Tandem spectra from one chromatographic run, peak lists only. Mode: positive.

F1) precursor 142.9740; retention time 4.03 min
mz,intensity
120.0234,3
113.0233,1
105.9545,3
103.9553,12
103.0195,1
102.0130,100
79.0003,1
60.9884,13

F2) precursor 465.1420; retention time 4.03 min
mz,intensity
465.1471,100
445.2980,12
425.1772,22
424.1708,18
423.1507,6
405.1896,20
404.0907,7
403.1289,12
402.1702,7
401.1704,8
385.8549,6
384.1349,8
383.1465,95
376.9377,11
375.0789,16
367.9442,7
367.1412,7
366.8123,6
365.3494,18
364.8156,10
346.8539,9
340.0388,8
327.0161,17
324.0541,11
323.7805,21
321.8778,6
319.8897,7
316.8658,20
296.7209,8
286.9825,8
277.8827,9
268.1084,7
229.9925,9
210.0121,8
161.1308,10
89.9629,6

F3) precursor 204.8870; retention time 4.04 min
mz,intensity
187.1269,6
187.0338,11
186.0717,7
184.9821,15
184.9673,17
181.0393,8
180.0889,6
171.1391,9
167.9588,6
166.9659,100
166.9559,51
166.8942,7
166.0493,7
165.9792,12
164.9790,25
164.0020,6
163.0866,6
163.0366,15
163.0018,30
161.1039,8
153.0434,13
149.0616,20
148.9669,6
138.9660,24
133.0938,7
127.0368,21
125.9749,9
122.9765,10
121.9740,11
119.0135,6
116.9941,9
84.9597,23
60.9841,7

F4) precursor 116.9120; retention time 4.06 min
mz,intensity
115.0560,44
78.9950,46
77.0377,100

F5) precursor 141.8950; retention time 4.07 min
mz,intensity
120.0226,10
103.9587,9
103.0075,3
102.1362,1
102.0931,2
102.0132,100
60.9857,15

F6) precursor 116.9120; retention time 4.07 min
mz,intensity
102.0166,100

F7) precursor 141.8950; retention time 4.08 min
mz,intensity
120.0216,5
103.9575,12
102.0752,3
102.0125,100
60.9867,14

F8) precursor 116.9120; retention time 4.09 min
mz,intensity
102.0175,100
90.0278,74

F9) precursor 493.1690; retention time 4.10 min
mz,intensity
493.1705,100
444.4602,5
419.1203,5
418.8230,5
413.3339,4
412.0518,5
410.1277,12
402.9041,6
402.8005,6
401.8654,5
385.2163,4
378.8044,7
374.2890,5
320.2455,7
289.9194,5
248.9376,7
241.9708,6
240.0804,13
189.8212,5
181.8181,5
171.9210,5
117.9729,4
101.9543,12
90.9414,10
83.9860,7
81.0775,5
80.9505,5

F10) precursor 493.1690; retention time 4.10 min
mz,intensity
493.1679,100
454.3243,3
434.8116,4
432.1634,4
430.1329,3
420.9709,4
413.1748,4
412.1233,7
412.0970,8
411.1358,5
410.1268,9
404.0642,4
401.0324,3
394.7911,4
390.1300,3
388.3413,5
370.8916,5
366.7695,3
363.8875,4
362.7799,3
350.8752,4
347.2548,4
347.1286,9
341.3192,3
339.8194,5
336.9562,5
328.3488,3
321.8776,3
320.8915,4
316.8771,10
277.0401,4
275.7999,3
259.0683,5
253.9065,3
212.0440,3
172.0966,11

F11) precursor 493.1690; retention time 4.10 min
mz,intensity
493.1642,100
479.1107,7
479.0425,7
461.3254,5
436.8492,5
413.8461,6
411.1767,13
410.1255,3
406.8467,5
395.8693,3
394.8126,3
380.8783,3
369.2960,5
369.0543,3
364.9084,3
364.8412,4
364.0846,4
363.8342,3
360.8358,3
347.8352,6
339.8545,4
336.9031,3
333.3719,3
325.3331,4
320.7963,3
316.2832,4
284.9945,3
279.0388,4
266.8251,3
259.0681,4
239.0947,4
225.8840,5
206.9167,3
149.0324,3
127.0320,8
105.0372,3

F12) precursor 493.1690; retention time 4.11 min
mz,intensity
493.1651,100
455.3014,4
453.3394,6
452.2095,5
447.2113,5
446.2029,4
429.1889,5
414.8211,8
410.1281,11
409.8435,5
409.0614,6
401.1925,5
399.8209,6
399.2232,5
397.8676,6
390.7858,4
389.8098,15
388.9472,6
378.1759,5
373.0847,4
367.8354,11
367.3229,7
365.4424,5
361.8146,4
359.9516,10
356.0370,5
346.8640,4
341.0172,5
334.9581,4
331.7874,12
323.8871,4
320.7939,4
259.0782,6
163.8963,4
135.0830,4
95.0869,4

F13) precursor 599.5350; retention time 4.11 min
mz,intensity
580.4734,19
544.4939,22
544.4665,100
541.2149,19
541.1182,41
540.2303,53
536.9694,23
525.4575,19
520.7606,26
505.8154,26
501.5654,35
499.2959,27
496.1570,38
483.0386,26
482.6921,20
474.0266,30
473.3423,22
472.9540,43
472.8190,44
465.8862,20
463.7651,34
448.8790,30
440.9744,24
439.1796,27
431.0426,47
420.8192,43
420.4964,30
412.8768,45
405.7507,30
397.3471,21
387.4048,23
378.2640,27
348.3566,23
305.2842,21
269.0094,54
241.1427,33

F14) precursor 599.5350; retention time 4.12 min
mz,intensity
537.1616,37
525.4807,59
524.9515,45
524.2563,51
520.0160,31
507.4305,28
490.8729,26
480.2393,40
475.8701,54
475.7030,30
475.3704,26
472.7711,27
469.9205,100
465.2198,33
454.3521,42
449.3800,31
433.2072,29
432.9512,31
432.7079,57
429.8703,38
425.2376,41
424.7999,33
414.0536,52
411.4857,31
411.1723,47
410.9459,36
402.7747,31
392.7459,48
386.8174,50
376.8991,39
340.1725,27
339.2784,67
336.1617,36
296.0881,44
194.9660,33
177.1677,50

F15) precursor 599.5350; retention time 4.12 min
mz,intensity
599.5427,42
562.1323,42
561.3565,40
544.4682,69
519.4923,43
499.6581,60
488.0363,69
486.8416,46
485.1567,67
465.9544,64
457.0349,63
450.3546,87
449.1108,40
444.2497,100
443.9151,41
441.9464,46
432.8880,36
432.1793,41
404.9868,41
390.8686,67
376.9342,72
364.7310,35
334.8327,37
331.1307,36
324.8310,45
272.9917,36
245.2262,72
231.2032,84
224.9468,43
169.0466,35
135.1169,49
133.0805,39
119.0835,78
117.0748,39
107.1110,35
93.0681,71

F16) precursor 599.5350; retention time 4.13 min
mz,intensity
581.7322,46
549.1825,61
536.0961,38
520.1691,30
517.1503,30
506.8985,99
503.3450,36
499.9072,59
481.8794,33
471.7201,29
450.7813,29
449.7170,40
448.7061,29
447.7269,30
441.1599,28
438.7945,30
431.3901,40
430.4278,43
429.4346,33
427.2593,100
422.0674,38
413.0091,35
408.0274,37
407.9056,33
391.9479,33
386.4470,32
380.1716,29
346.8677,36
333.0635,54
318.2554,27
309.0966,28
263.2346,35
203.1823,31
135.1233,29
105.0685,83
97.1031,36

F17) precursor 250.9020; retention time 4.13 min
mz,intensity
233.9835,47
233.9746,21
213.0616,18
212.9307,33
211.0512,56
210.9879,29
209.9183,19
206.1443,23
205.8988,25
197.0303,24
194.9176,73
193.9795,23
192.9759,64
191.0101,44
190.9385,20
190.9134,23
190.0408,20
180.9778,23
177.0537,28
176.9607,22
170.9108,18
169.9980,17
168.9437,24
165.9047,18
160.9659,37
153.1020,27
149.0267,40
142.9044,40
142.0106,100
141.9646,18
140.9541,16
138.9693,20
133.1051,20
125.0941,22
119.0896,62
105.0718,19

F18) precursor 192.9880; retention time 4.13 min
mz,intensity
192.9911,3
180.0815,2
176.0677,2
175.1038,2
174.1496,6
155.0212,7
154.9659,5
154.0361,2
151.0339,2
150.0223,3
149.0228,100
147.1140,6
146.0709,4
139.0387,20
138.0686,2
138.0601,3
127.0369,2
121.0304,19
113.9632,80
112.9702,4
111.0343,2
110.0138,3
109.9456,5
84.0107,4
72.9366,35
70.9435,3

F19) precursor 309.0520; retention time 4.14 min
mz,intensity
293.1247,17
271.8914,8
271.1493,9
270.2745,9
266.0716,11
265.0714,100
252.9642,9
251.0843,21
243.8841,7
242.1934,8
241.8878,20
231.2133,7
230.8675,15
229.8621,9
228.9190,14
226.0028,9
225.9679,8
225.8748,16
225.1801,8
223.8803,39
223.8677,11
208.8914,7
207.0328,9
206.9035,11
197.9193,14
194.9101,13
193.1961,11
193.0507,80
191.9377,6
187.1249,12
184.8856,20
181.9134,9
166.8897,12
149.0220,63
138.9894,15
121.0273,10

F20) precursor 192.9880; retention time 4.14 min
mz,intensity
181.0957,2
178.0678,5
176.9521,6
174.1436,3
156.1395,4
155.0298,10
154.9346,3
153.0011,2
152.0945,4
150.0297,26
149.0235,100
148.1131,5
139.9953,2
139.0436,4
137.9858,5
136.0491,2
135.0921,2
135.0441,4
135.0044,6
122.0280,3
121.0317,17
114.9723,2
114.0864,2
113.9640,100
113.9366,2
110.9623,2
109.9743,3
109.9667,3
108.9670,5
107.0496,3
100.9345,2
98.9618,3
72.9379,25
67.9472,2
65.0402,7
63.9428,2

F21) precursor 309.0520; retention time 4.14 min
mz,intensity
291.1180,6
271.2777,7
271.1853,16
270.0147,9
269.0937,13
267.1469,14
266.0760,17
265.0702,98
250.9750,14
250.8870,7
248.9609,14
243.8883,7
241.8795,36
230.8611,8
229.8641,8
229.1036,7
228.8693,10
227.0263,22
226.8682,29
225.8746,8
223.8758,38
219.0747,6
214.9865,11
209.8732,6
207.8993,8
194.0624,8
193.0475,100
188.9087,21
159.9515,8
158.9646,18
157.0115,8
150.0300,12
149.0195,100
140.8805,9
137.9945,6
98.0912,19

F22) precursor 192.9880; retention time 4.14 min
mz,intensity
174.1512,2
173.0764,1
167.0854,2
155.0253,2
152.9436,2
152.0438,2
151.9624,2
150.9726,2
150.0304,6
149.0239,100
145.0337,3
141.9849,3
139.0412,4
137.9626,11
135.0517,2
121.0260,21
118.9647,3
116.9961,2
114.9662,3
113.9641,38
112.9684,2
111.9858,1
111.9741,2
110.9765,2
110.0114,5
109.9692,2
109.9515,4
109.9426,2
109.8947,1
109.0893,4
107.0440,1
103.0181,4
91.0602,2
72.9354,17
68.9411,2
65.0442,2

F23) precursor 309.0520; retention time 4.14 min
mz,intensity
294.0902,5
279.2717,6
271.1121,6
269.0503,6
267.9490,8
266.0688,11
265.2897,6
265.2503,8
265.0792,23
265.0627,26
241.8872,14
238.1898,6
229.8606,14
229.0974,6
229.0303,7
227.0840,7
226.8764,6
226.0288,5
225.8826,8
225.8643,16
223.8804,13
223.8671,19
222.0462,5
219.0546,15
211.8921,6
207.9003,7
204.9524,6
194.0480,6
193.0484,100
188.9040,9
185.8757,7
184.9087,10
175.9901,6
149.0270,42
145.0174,9
120.9635,7

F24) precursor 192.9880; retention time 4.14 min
mz,intensity
181.0902,2
175.1616,3
155.0993,3
155.0292,4
154.9942,2
154.9363,4
154.0027,3
150.9639,5
150.0448,2
150.0250,11
149.1266,10
149.0235,100
141.0390,3
138.0136,4
136.9787,4
135.0413,8
135.0296,2
123.9598,3
121.0301,29
116.9749,4
116.1037,4
113.9648,74
112.9598,6
112.0496,4
111.9708,7
111.9624,2
110.9666,2
109.9639,14
108.9611,2
106.0377,4
93.0340,2
72.9382,50
70.9597,2

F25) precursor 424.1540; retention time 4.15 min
mz,intensity
414.2013,30
388.3513,37
367.0706,24
366.9237,32
363.0612,100
324.0592,22
322.9926,23
312.9336,34
311.8531,23
305.8262,31
295.8741,26
283.6946,58
265.7972,29
241.0701,30
155.9859,39
95.9100,37

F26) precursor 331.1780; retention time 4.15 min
mz,intensity
327.7810,29
313.1681,17
301.1571,26
293.1776,31
293.1340,20
292.0455,20
291.1213,24
291.0685,19
289.0162,24
284.1830,29
274.8745,16
272.9410,15
253.8996,22
252.8221,21
251.0617,29
250.9531,53
250.8178,31
249.8740,28
248.8702,33
238.9458,100
238.8661,34
237.8922,16
233.9074,39
224.9224,40
215.9234,25
208.8766,42
205.0830,43
205.0232,17
204.9531,55
197.9321,96
172.8566,20
171.1536,47
168.8654,22
164.8448,15
123.1207,16
116.1070,30

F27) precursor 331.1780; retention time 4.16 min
mz,intensity
324.1218,24
293.8575,18
292.9988,15
292.2672,27
291.8506,18
291.0590,27
289.9734,24
267.1600,20
257.9707,21
254.8668,16
253.0962,18
252.8271,25
251.0969,18
251.0780,26
251.0178,16
250.9536,20
248.9267,25
248.8831,17
246.8828,18
246.8668,81
243.8788,24
240.8804,19
239.8874,34
238.0402,16
230.8703,47
222.9669,79
208.9322,35
204.9533,20
199.0981,17
197.9206,100
171.9762,16
170.8672,27
164.1512,15
160.9855,21
157.9011,28
120.0879,18

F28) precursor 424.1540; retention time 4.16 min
mz,intensity
389.0770,30
386.2598,93
386.2380,59
382.8650,35
382.2561,30
372.9775,32
368.2719,56
367.8891,30
366.9301,60
366.8337,28
363.0721,61
358.2637,35
356.7795,29
355.9944,31
344.9109,27
343.6933,35
340.9652,68
340.2510,28
337.8208,28
336.9375,42
335.9424,31
325.9039,100
320.2178,29
318.8857,29
315.9424,47
312.8592,54
305.8924,34
300.9588,43
299.8959,39
297.2886,33
296.9711,29
295.9079,26
293.3155,29
292.9194,39
290.9200,26
182.9253,28

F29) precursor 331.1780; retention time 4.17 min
mz,intensity
317.1920,21
313.1906,20
292.9743,17
291.8831,16
284.6856,26
270.9206,17
254.8746,49
253.0883,25
250.9631,25
250.9485,33
249.8787,22
248.8896,19
246.8623,17
244.9374,15
242.9478,17
241.8776,54
238.8844,15
231.8848,20
230.9121,15
227.1164,22
224.0598,17
222.9570,20
204.9467,100
201.8759,24
197.0296,29
190.8751,23
188.8649,18
187.9174,17
182.0005,38
175.9840,21
172.8627,42
161.9142,21
160.9384,21
154.9986,18
128.0856,53
124.9303,15

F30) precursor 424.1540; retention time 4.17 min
mz,intensity
407.2433,27
407.1068,55
407.0052,31
405.0089,26
389.8947,24
385.8411,32
385.0110,24
383.2674,26
382.2563,48
371.2195,25
370.0488,34
369.0166,26
366.9235,27
366.7938,29
363.1729,47
343.7051,32
342.0750,27
337.8239,52
336.9355,100
334.0219,27
326.3981,34
321.9437,24
321.8399,28
320.0287,25
310.1674,27
296.9679,35
292.9329,24
279.3475,28
275.0434,34
269.1859,24
260.8311,39
237.1793,22
214.0065,32
157.0646,39
145.0103,43
95.0871,22

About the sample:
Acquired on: Xevo TQ MS
Run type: blank
Title: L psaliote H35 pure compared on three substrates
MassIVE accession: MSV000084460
